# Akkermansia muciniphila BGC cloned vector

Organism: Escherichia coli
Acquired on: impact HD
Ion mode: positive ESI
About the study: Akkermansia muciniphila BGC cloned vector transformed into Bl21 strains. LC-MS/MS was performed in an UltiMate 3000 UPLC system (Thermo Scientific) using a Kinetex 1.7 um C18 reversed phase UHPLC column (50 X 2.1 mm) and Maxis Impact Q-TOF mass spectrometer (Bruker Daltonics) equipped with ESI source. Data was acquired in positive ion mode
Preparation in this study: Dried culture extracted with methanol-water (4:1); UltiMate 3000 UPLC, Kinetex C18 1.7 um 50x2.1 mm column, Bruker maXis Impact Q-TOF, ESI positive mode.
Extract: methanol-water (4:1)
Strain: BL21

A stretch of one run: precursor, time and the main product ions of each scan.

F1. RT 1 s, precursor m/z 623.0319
{"ions": {"623.0322": 100, "540.0058": 93, "477.9890": 35, "558.0157": 27, "475.9926": 21, "455.9868": 19, "393.9691": 18, "415.9716": 14, "541.0096": 13, "413.9768": 13, "331.9540": 9, "351.9594": 7, "289.9446": 7, "457.9849": 5, "353.9556": 5, "478.9814": 5, "395.9643": 4, "373.9650": 4, "287.9468": 4}}

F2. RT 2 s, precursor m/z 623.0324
{"ions": {"623.0326": 100, "540.0059": 92, "477.9891": 38, "558.0159": 29, "393.9699": 22, "475.9931": 19, "455.9864": 18, "415.9730": 12, "413.9768": 12, "331.9531": 11, "541.0079": 10, "351.9615": 7, "457.9818": 6, "289.9438": 5, "269.9366": 4, "291.9391": 4, "395.9649": 4, "559.0179": 4}}

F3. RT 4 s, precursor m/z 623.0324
{"ions": {"623.0316": 100, "540.0063": 92, "477.9891": 33, "558.0162": 30, "393.9698": 22, "475.9947": 19, "455.9873": 19, "415.9724": 11, "331.9536": 11, "413.9766": 11, "541.0085": 10, "351.9599": 9, "289.9437": 6, "353.9558": 5, "329.9579": 5, "291.9401": 4, "457.9849": 4, "395.9678": 4, "478.9891": 4}}

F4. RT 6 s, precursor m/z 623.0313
{"ions": {"623.0318": 100, "540.0062": 83, "477.9888": 31, "558.0162": 30, "393.9715": 20, "475.9931": 19, "455.9881": 17, "413.9767": 14, "415.9715": 13, "541.0075": 11, "331.9543": 10, "351.9605": 8, "289.9440": 6, "457.9827": 5, "478.9884": 4, "395.9641": 4, "329.9557": 4, "559.0186": 4, "290.9273": 4, "269.9378": 3, "373.9617": 3}}

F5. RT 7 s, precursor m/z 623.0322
{"ions": {"623.0320": 100, "540.0060": 88, "477.9890": 37, "558.0159": 31, "393.9703": 19, "475.9936": 18, "455.9872": 16, "413.9793": 13, "415.9734": 12, "541.0076": 11, "331.9540": 10, "351.9595": 7, "457.9847": 7, "289.9436": 6, "559.0206": 4, "373.9628": 4, "395.9667": 4, "353.9567": 4, "478.9873": 4}}

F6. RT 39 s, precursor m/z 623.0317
{"ions": {"623.0319": 100, "540.0054": 76, "558.0161": 29, "477.9899": 26, "475.9932": 17, "393.9701": 15, "455.9876": 14, "415.9727": 13, "413.9760": 10, "331.9543": 9, "541.0074": 8, "351.9584": 6, "289.9439": 5, "353.9557": 5, "457.9845": 4, "478.9883": 4, "559.0184": 4, "395.9675": 4, "291.9404": 4}}

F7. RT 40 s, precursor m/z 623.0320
{"ions": {"623.0325": 100, "540.0055": 79, "477.9893": 31, "558.0168": 29, "475.9946": 19, "393.9695": 15, "455.9887": 15, "413.9759": 12, "415.9717": 11, "541.0074": 10, "331.9538": 8, "351.9616": 6, "457.9815": 5, "289.9425": 5, "269.9377": 4, "478.9856": 4, "291.9377": 4}}

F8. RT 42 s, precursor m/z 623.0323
{"ions": {"623.0316": 100, "540.0055": 86, "477.9893": 33, "558.0162": 28, "475.9936": 19, "393.9703": 17, "455.9859": 16, "413.9760": 13, "415.9713": 12, "331.9549": 8, "541.0099": 8, "351.9602": 7, "289.9439": 4, "457.9848": 4, "478.9883": 4, "373.9640": 4, "395.9680": 4}}

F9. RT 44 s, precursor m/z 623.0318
{"ions": {"623.0324": 100, "540.0058": 83, "558.0171": 32, "477.9882": 30, "475.9914": 21, "393.9691": 19, "455.9863": 17, "413.9763": 12, "541.0065": 11, "415.9716": 10, "331.9545": 7, "351.9608": 7, "353.9550": 5, "289.9441": 4, "457.9836": 4, "291.9405": 4, "478.9913": 4}}

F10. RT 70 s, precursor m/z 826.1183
{"ions": {"622.0290": 100, "188.0710": 36, "623.0330": 14, "205.0980": 12, "189.0748": 5}}

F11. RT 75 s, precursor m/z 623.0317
{"ions": {"623.0318": 100, "540.0054": 80, "477.9888": 28, "558.0159": 25, "455.9878": 17, "475.9921": 16, "393.9694": 15, "415.9714": 10, "413.9750": 9, "541.0092": 8, "331.9530": 8, "351.9608": 6, "289.9429": 5, "373.9644": 4, "457.9802": 4, "478.9861": 4, "395.9658": 4}}

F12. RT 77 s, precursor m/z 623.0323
{"ions": {"623.0320": 100, "540.0059": 89, "558.0170": 32, "477.9904": 30, "475.9942": 19, "393.9702": 18, "455.9874": 16, "415.9724": 13, "413.9775": 10, "541.0082": 10, "351.9595": 7, "331.9536": 7, "353.9579": 5, "391.9758": 4, "457.9874": 4, "287.9478": 4, "289.9419": 4, "269.9363": 4, "290.9267": 4, "559.0197": 4, "478.9882": 4}}

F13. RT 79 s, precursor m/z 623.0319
{"ions": {"623.0328": 100, "540.0057": 84, "558.0155": 30, "477.9908": 30, "475.9948": 21, "455.9886": 16, "393.9705": 15, "413.9776": 12, "415.9731": 11, "331.9546": 9, "541.0085": 9, "351.9584": 6, "457.9839": 5, "478.9836": 4, "289.9432": 4, "353.9563": 4}}

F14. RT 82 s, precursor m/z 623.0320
{"ions": {"623.0318": 100, "540.0054": 83, "477.9896": 28, "558.0156": 27, "393.9698": 18, "455.9872": 17, "475.9909": 16, "415.9733": 14, "413.9754": 11, "541.0105": 9, "331.9553": 8, "351.9608": 7, "289.9417": 6, "269.9378": 5, "478.9926": 4, "395.9669": 4, "559.0175": 4, "457.9809": 4, "373.9638": 4, "353.9550": 4, "290.9251": 4, "287.9485": 4, "291.9379": 4}}

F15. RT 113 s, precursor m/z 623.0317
{"ions": {"623.0319": 100, "540.0056": 87, "477.9891": 32, "558.0167": 29, "393.9701": 20, "455.9875": 19, "475.9937": 16, "413.9763": 13, "541.0092": 11, "331.9544": 11, "415.9733": 11, "351.9614": 7, "289.9429": 5, "559.0165": 5, "269.9363": 4, "457.9814": 4, "290.9294": 4, "353.9546": 4, "478.9888": 4, "373.9615": 4, "125.9906": 4}}

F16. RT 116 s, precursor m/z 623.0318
{"ions": {"623.0323": 100, "540.0066": 93, "477.9887": 38, "558.0171": 31, "393.9703": 21, "475.9946": 19, "455.9865": 18, "415.9724": 14, "413.9772": 14, "541.0088": 11, "331.9548": 10, "457.9867": 6, "351.9607": 5, "269.9371": 5, "289.9450": 4, "373.9646": 4, "290.9282": 4, "353.9575": 4, "291.9397": 4}}

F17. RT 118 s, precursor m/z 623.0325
{"ions": {"623.0332": 100, "540.0063": 93, "477.9897": 43, "558.0172": 31, "475.9933": 20, "393.9700": 19, "455.9881": 18, "413.9786": 16, "415.9714": 12, "541.0073": 11, "331.9554": 10, "351.9606": 9, "289.9438": 7, "457.9843": 7, "478.9892": 5, "353.9587": 5, "125.9919": 4, "287.9475": 4, "333.9497": 4, "373.9658": 4, "391.9768": 4, "290.9265": 4}}

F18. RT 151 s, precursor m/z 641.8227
{"ions": {"314.1719": 100, "217.1182": 42, "244.1658": 35, "397.1673": 19, "315.1740": 17, "269.1066": 17, "380.1730": 14, "363.1772": 13, "244.1308": 12, "573.3109": 10, "485.2415": 9, "235.1192": 9, "641.8211": 7, "284.1218": 6, "485.7440": 6, "218.1210": 5, "266.1250": 5, "215.1384": 5, "331.0963": 5, "603.3134": 5, "70.0664": 5, "397.2069": 5, "104.0526": 5, "391.1715": 5, "631.2784": 4, "533.7677": 4}}

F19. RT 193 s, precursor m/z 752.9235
{"ions": {"215.1392": 100, "653.3621": 39, "453.2457": 36, "340.1613": 32, "638.3505": 24, "226.1192": 18, "316.1870": 16, "635.3502": 16, "654.3638": 15, "229.1543": 13, "216.1424": 11, "636.3417": 11, "540.2774": 10, "425.2514": 10, "522.2655": 10, "454.2470": 9, "639.3523": 9, "537.3039": 8, "620.3381": 8, "625.3648": 7, "341.1636": 7, "230.1141": 7, "409.2438": 6, "344.1817": 6, "308.1975": 6, "357.1878": 6, "326.2075": 6, "426.2401": 6}}

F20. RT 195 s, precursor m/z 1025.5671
{"ions": {"827.4300": 100, "1025.5676": 57, "828.4327": 47, "781.4612": 41, "583.3235": 32, "782.4634": 20, "584.3266": 12, "829.4365": 11, "455.2649": 11, "653.4016": 8, "342.1812": 8, "245.1146": 5, "373.1720": 5, "783.4664": 5, "682.3938": 4}}

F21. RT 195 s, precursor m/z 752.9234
{"ions": {"215.1390": 100, "653.3621": 49, "453.2455": 36, "340.1621": 29, "638.3509": 25, "229.1542": 21, "654.3612": 20, "230.1147": 20, "316.1871": 20, "226.1184": 16, "635.3529": 15, "425.2532": 14, "636.3419": 14, "216.1431": 13, "620.3430": 12, "344.1835": 11, "70.0664": 11, "341.1596": 11, "244.1285": 10, "537.3024": 10, "625.3676": 10, "751.3737": 10, "522.2664": 9, "440.2523": 9, "308.1972": 9, "523.2570": 9, "409.2425": 8, "540.2775": 8}}

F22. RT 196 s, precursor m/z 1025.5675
{"ions": {"827.4301": 100, "1025.5679": 48, "828.4335": 46, "781.4612": 40, "583.3235": 35, "782.4644": 18, "584.3267": 12, "829.4360": 12, "455.2662": 12, "342.1811": 9, "653.4031": 8, "682.3924": 6, "245.1147": 6, "373.1730": 5, "355.1608": 4}}

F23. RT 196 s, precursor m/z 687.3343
{"ions": {"229.1550": 100, "440.2506": 21, "217.0822": 21, "212.1035": 18, "534.2198": 18, "230.1580": 13, "288.1186": 10, "70.0661": 9, "587.8171": 9, "244.1279": 8, "647.3011": 7, "685.3682": 7, "167.0817": 6, "183.1490": 6, "441.2525": 6, "309.1451": 5, "213.1222": 5, "516.2094": 5, "588.3199": 5, "185.0921": 5, "343.1984": 4, "184.1079": 4, "535.2217": 4}}

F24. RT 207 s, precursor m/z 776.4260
{"ions": {"245.1136": 100, "583.3243": 34, "725.4202": 25, "230.1133": 16, "331.1612": 14, "584.3265": 14, "296.1972": 14, "707.4118": 11, "246.1173": 11, "726.4227": 11, "455.2635": 10, "626.3494": 9, "395.2666": 8, "342.1824": 8, "197.1277": 7, "708.4077": 6, "608.3415": 6, "397.2437": 5, "496.3115": 5, "229.1547": 5, "70.0661": 5, "682.3914": 5, "355.1602": 5, "527.2834": 4, "472.2905": 4, "627.3588": 4}}

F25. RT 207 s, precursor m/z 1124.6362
{"ions": {"926.5006": 100, "927.5024": 54, "1124.6404": 54, "781.4593": 48, "583.3247": 43, "782.4637": 28, "584.3264": 15, "344.1824": 14, "928.5084": 13, "653.4041": 13, "455.2669": 12, "472.2399": 10, "682.3903": 8, "342.1828": 8, "827.4287": 8, "440.2509": 7, "783.4673": 7, "244.1293": 7, "486.2740": 5, "555.3309": 5, "585.3285": 5, "929.4932": 5, "472.2925": 4, "454.2353": 4}}

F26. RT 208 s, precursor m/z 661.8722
{"ions": {"245.1134": 100, "496.3118": 20, "583.3264": 17, "397.2457": 17, "298.1757": 13, "246.1165": 12, "455.2641": 9, "584.3260": 8, "342.1824": 7, "229.1559": 6, "197.1282": 5, "497.3177": 5, "355.1609": 5, "369.2493": 5, "297.1885": 5, "593.3689": 5, "70.0661": 5, "244.1306": 4}}

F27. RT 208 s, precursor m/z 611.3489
{"ions": {"245.1138": 100, "296.1975": 23, "583.3229": 19, "197.1295": 17, "246.1169": 12, "395.2650": 12, "455.2673": 10, "342.1825": 10, "169.1345": 9, "70.0664": 9, "287.1502": 9, "259.1565": 8, "584.3278": 7, "86.0967": 6, "201.1239": 5, "148.0612": 5, "209.0925": 5, "472.2921": 5, "456.2666": 5, "492.3179": 5, "555.3292": 4, "427.2698": 4, "101.0712": 4}}

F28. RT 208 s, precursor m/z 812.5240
{"ions": {"271.1407": 100, "483.2926": 79, "384.2242": 68, "582.3609": 50, "172.0718": 34, "466.2664": 23, "370.2082": 22, "565.3359": 21, "484.2957": 21, "681.4303": 20, "438.2721": 18, "455.2977": 17, "243.1451": 16, "583.3633": 16, "272.1434": 15, "213.1599": 15, "385.2274": 14, "537.3379": 11, "325.1870": 11, "664.4027": 11, "312.2279": 10, "342.2140": 10, "367.1967": 10, "199.1445": 10, "356.2294": 9, "554.3654": 9, "339.2022": 9, "682.4326": 8}}

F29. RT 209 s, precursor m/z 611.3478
{"ions": {"245.1138": 100, "259.1561": 73, "287.1506": 63, "174.0669": 37, "583.3240": 25, "296.1967": 22, "197.1289": 15, "342.1835": 12, "455.2661": 12, "395.2645": 12, "169.1328": 11, "260.1586": 11, "246.1150": 11, "288.1542": 11, "70.0656": 8, "229.1542": 8, "195.1126": 8, "209.0921": 7, "492.3171": 6, "211.1436": 6, "584.3223": 6, "217.1318": 6, "230.1127": 5, "148.0605": 5, "295.1873": 5, "201.1264": 5, "227.1021": 5, "101.0710": 5}}

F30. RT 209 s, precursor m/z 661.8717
{"ions": {"245.1138": 100, "244.1292": 22, "229.1546": 20, "397.2430": 18, "583.3217": 17, "496.3152": 17, "298.1754": 10, "584.3271": 9, "211.1435": 9, "296.1976": 9, "217.1308": 8, "326.2083": 8, "455.2632": 7, "246.1147": 7, "342.1812": 7, "227.1026": 7, "593.3637": 6, "197.1274": 6, "230.1545": 6, "120.0786": 6, "497.3145": 5, "230.1127": 5, "70.0659": 5, "148.0599": 5, "297.1910": 4, "344.1813": 4, "439.2870": 4, "427.2675": 4}}

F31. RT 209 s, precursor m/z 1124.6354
{"ions": {"926.4983": 100, "781.4603": 49, "1124.6366": 42, "927.5024": 41, "583.3237": 38, "782.4626": 21, "455.2660": 16, "342.1831": 14, "344.1822": 14, "928.5064": 13, "584.3262": 12, "653.3996": 12, "472.2452": 11, "827.4406": 10, "594.3185": 9, "682.3975": 8, "456.2736": 6, "229.1558": 6, "783.4687": 6, "472.2925": 6, "473.2845": 5, "358.2109": 5, "929.5062": 5, "880.5316": 5, "455.2151": 5, "790.4124": 5, "753.4760": 4, "585.3259": 4}}

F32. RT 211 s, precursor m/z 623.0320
{"ions": {"623.0317": 100, "540.0051": 90, "229.1548": 41, "477.9893": 31, "558.0154": 31, "475.9941": 20, "393.9702": 18, "455.9864": 17, "413.9774": 15, "212.1028": 14, "281.1501": 12, "415.9733": 11, "541.0101": 11, "331.9531": 10, "309.1437": 9, "351.9586": 9, "70.0667": 8, "289.9445": 6, "230.1566": 5, "395.1948": 5, "171.1488": 5, "167.0827": 5, "457.9825": 5, "478.9874": 4, "287.9456": 4, "245.9355": 4, "290.9276": 4, "373.9626": 4}}

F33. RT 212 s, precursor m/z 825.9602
{"ions": {"344.1817": 100, "725.4190": 53, "583.3237": 43, "227.1029": 28, "230.1133": 22, "726.4217": 20, "707.4067": 19, "345.1852": 18, "626.3501": 18, "296.1972": 17, "584.3276": 16, "331.1611": 13, "395.2648": 13, "708.4050": 12, "608.3412": 9, "229.1171": 9, "199.1073": 9, "455.2646": 9, "197.1298": 8, "496.3125": 7, "342.1833": 7, "627.3539": 7, "527.2827": 6, "430.2279": 6, "247.1285": 5, "682.3938": 5, "397.2437": 5, "454.2287": 5}}

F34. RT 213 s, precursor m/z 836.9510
{"ions": {"406.1943": 100, "344.1815": 63, "452.1811": 57, "230.1131": 46, "407.1965": 28, "331.1633": 28, "326.2058": 22, "725.4191": 19, "227.1039": 19, "245.1134": 18, "453.1829": 18, "229.1557": 18, "296.1973": 14, "197.1290": 14, "583.3234": 14, "707.4060": 14, "244.1299": 14, "345.1868": 11, "836.9507": 11, "169.1336": 11, "397.2444": 11, "626.3536": 11, "211.1451": 10, "70.0666": 9, "430.2303": 9, "360.1985": 9, "584.3254": 9, "298.1754": 9}}

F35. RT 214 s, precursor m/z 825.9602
{"ions": {"344.1818": 100, "583.3261": 52, "725.4200": 51, "227.1044": 32, "230.1132": 30, "331.1601": 22, "345.1838": 22, "726.4202": 22, "707.4103": 20, "296.1975": 20, "584.3265": 19, "626.3473": 17, "229.1581": 15, "245.1137": 14, "395.2651": 13, "199.1092": 13, "244.1290": 12, "455.2598": 12, "708.3997": 12, "229.1187": 10, "472.2413": 10, "527.2815": 10, "397.2464": 9, "496.3138": 9, "298.1783": 8, "342.1813": 8, "197.1294": 7, "682.3831": 7}}

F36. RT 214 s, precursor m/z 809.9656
{"ions": {"360.1920": 100, "263.1393": 24, "361.1953": 20, "638.3503": 6, "264.1445": 4}}

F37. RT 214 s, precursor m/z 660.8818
{"ions": {"344.1820": 100, "227.1028": 44, "296.1956": 36, "583.3235": 33, "199.1077": 29, "455.2656": 23, "197.1285": 20, "395.2663": 18, "229.1187": 16, "345.1841": 16, "342.1815": 15, "584.3276": 15, "70.0664": 11, "245.1205": 11, "169.1322": 10, "492.3188": 10, "247.1298": 10, "295.1888": 9, "326.1701": 9, "120.0813": 8, "396.2695": 7, "86.0974": 7, "454.2334": 7, "244.1302": 6, "228.1039": 6, "367.2707": 6, "198.1326": 6, "427.2725": 6}}

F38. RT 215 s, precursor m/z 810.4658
{"ions": {"360.1920": 100, "263.1398": 31, "361.1956": 24, "638.3510": 5, "200.1395": 5, "264.1436": 4}}

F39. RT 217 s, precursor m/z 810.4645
{"ions": {"360.1917": 100, "263.1393": 34, "361.1951": 25, "200.1389": 5, "362.1977": 5}}

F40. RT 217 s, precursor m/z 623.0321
{"ions": {"623.0320": 100, "540.0051": 86, "477.9880": 31, "558.0165": 27, "393.9712": 20, "475.9947": 17, "455.9871": 16, "413.9759": 14, "541.0103": 10, "415.9724": 10, "331.9547": 10, "351.9576": 8, "289.9425": 6, "457.9827": 6, "353.9559": 5, "229.1552": 4}}

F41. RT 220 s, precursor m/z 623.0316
{"ions": {"623.0323": 100, "540.0060": 81, "477.9891": 30, "558.0167": 26, "455.9861": 17, "475.9933": 15, "393.9705": 15, "415.9720": 11, "413.9766": 10, "541.0084": 9, "331.9536": 8, "351.9600": 6, "289.9434": 5, "478.9857": 5, "457.9818": 4, "371.9670": 4}}

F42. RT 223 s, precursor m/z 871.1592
{"ions": {"344.1819": 100, "583.3255": 42, "653.3629": 34, "227.1022": 24, "453.2443": 18, "638.3470": 16, "245.1140": 16, "584.3270": 14, "345.1823": 13, "635.3540": 13, "654.3669": 12, "226.1170": 12, "199.1093": 11, "342.1794": 11, "455.2644": 11, "229.1568": 10, "555.3345": 10, "296.1968": 10, "340.1617": 10, "636.3404": 9, "454.2415": 8, "326.1726": 7, "183.1500": 6, "169.1353": 6, "230.1127": 6, "537.3041": 6, "472.2874": 6, "427.2679": 5}}

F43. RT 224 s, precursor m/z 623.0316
{"ions": {"623.0314": 100, "540.0062": 80, "477.9887": 33, "558.0161": 26, "455.9871": 16, "475.9932": 15, "393.9710": 15, "413.9744": 11, "415.9724": 10, "331.9546": 10, "541.0104": 9, "351.9592": 8, "289.9435": 5, "457.9815": 4, "395.9643": 4, "269.9370": 4, "309.9518": 3}}

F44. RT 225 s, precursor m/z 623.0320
{"ions": {"623.0306": 100, "540.0056": 84, "477.9899": 33, "558.0172": 28, "455.9854": 21, "475.9916": 18, "393.9702": 17, "413.9769": 14, "415.9736": 11, "541.0089": 11, "331.9542": 8, "351.9612": 7, "457.9820": 7, "395.9651": 5, "229.1541": 5, "373.9616": 4, "559.0267": 4, "289.9416": 4, "291.9393": 3}}

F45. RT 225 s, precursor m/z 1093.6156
{"ions": {"344.1817": 100, "926.4970": 38, "583.3230": 21, "927.4965": 20, "345.1865": 17, "227.1031": 12, "843.4476": 10, "455.2704": 8, "584.3233": 8, "1032.6108": 7, "472.2388": 6, "928.5120": 6, "866.4679": 6, "199.1082": 5, "250.1199": 5, "409.2446": 5, "229.1206": 5, "638.3449": 4, "454.2322": 4}}

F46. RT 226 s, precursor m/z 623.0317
{"ions": {"623.0325": 100, "540.0062": 90, "477.9885": 30, "558.0168": 30, "475.9951": 21, "393.9692": 18, "455.9864": 17, "415.9730": 12, "413.9748": 12, "541.0091": 11, "331.9536": 9, "351.9603": 6, "289.9438": 6, "457.9852": 5, "333.9496": 4, "287.9465": 4, "269.9364": 4, "373.9627": 4, "559.0209": 4, "291.9378": 4, "478.9891": 4}}

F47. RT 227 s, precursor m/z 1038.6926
{"ions": {"1038.6918": 100, "808.5276": 74, "709.4581": 73, "907.5938": 61, "497.3096": 60, "692.4331": 45, "695.4414": 43, "610.3951": 40, "809.5339": 40, "596.3801": 39, "710.4637": 32, "384.2233": 31, "593.3620": 31, "469.3137": 30, "344.1824": 28, "791.5027": 26, "794.5131": 21, "693.4365": 20, "579.3540": 20, "483.2936": 19, "582.3970": 19, "908.5961": 19, "890.5724": 18, "498.3136": 17, "480.2862": 17, "582.3605": 16, "664.4373": 16, "452.2855": 16}}

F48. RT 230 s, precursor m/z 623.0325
{"ions": {"623.0328": 100, "540.0062": 89, "273.1350": 77, "301.1300": 49, "183.1496": 42, "211.1444": 34, "477.9890": 31, "558.0165": 27, "393.9713": 18, "455.9874": 18, "475.9922": 16, "398.1832": 16, "413.9772": 14, "415.9738": 12, "331.9528": 11, "326.2076": 11, "541.0090": 10, "206.0557": 8, "116.0701": 7, "274.1353": 6, "351.9590": 6, "229.1553": 6, "289.9440": 4, "353.9560": 4, "269.9368": 4, "457.9836": 4}}

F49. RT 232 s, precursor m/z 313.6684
{"ions": {"273.1350": 100, "206.0560": 40, "116.0705": 19, "274.1369": 18, "178.0584": 15, "227.1170": 11, "255.1162": 10, "70.0661": 9, "301.1290": 9, "149.0591": 7, "213.0647": 5, "269.1294": 5, "207.0587": 5, "188.0421": 4}}

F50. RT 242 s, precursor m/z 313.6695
{"ions": {"273.1345": 100, "116.0702": 36, "301.1302": 29, "206.0561": 27, "274.1393": 17, "70.0674": 14, "231.1251": 14, "188.0443": 12, "205.0743": 7, "183.0651": 4}}

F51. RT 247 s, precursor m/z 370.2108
{"ions": {"273.1343": 100, "206.0550": 27, "301.1313": 25, "274.1383": 20, "183.1485": 20, "70.0677": 16, "229.1564": 15, "188.0454": 11, "302.1288": 6, "129.1019": 6, "123.0414": 6, "178.0572": 6, "130.0870": 6, "221.1183": 5}}
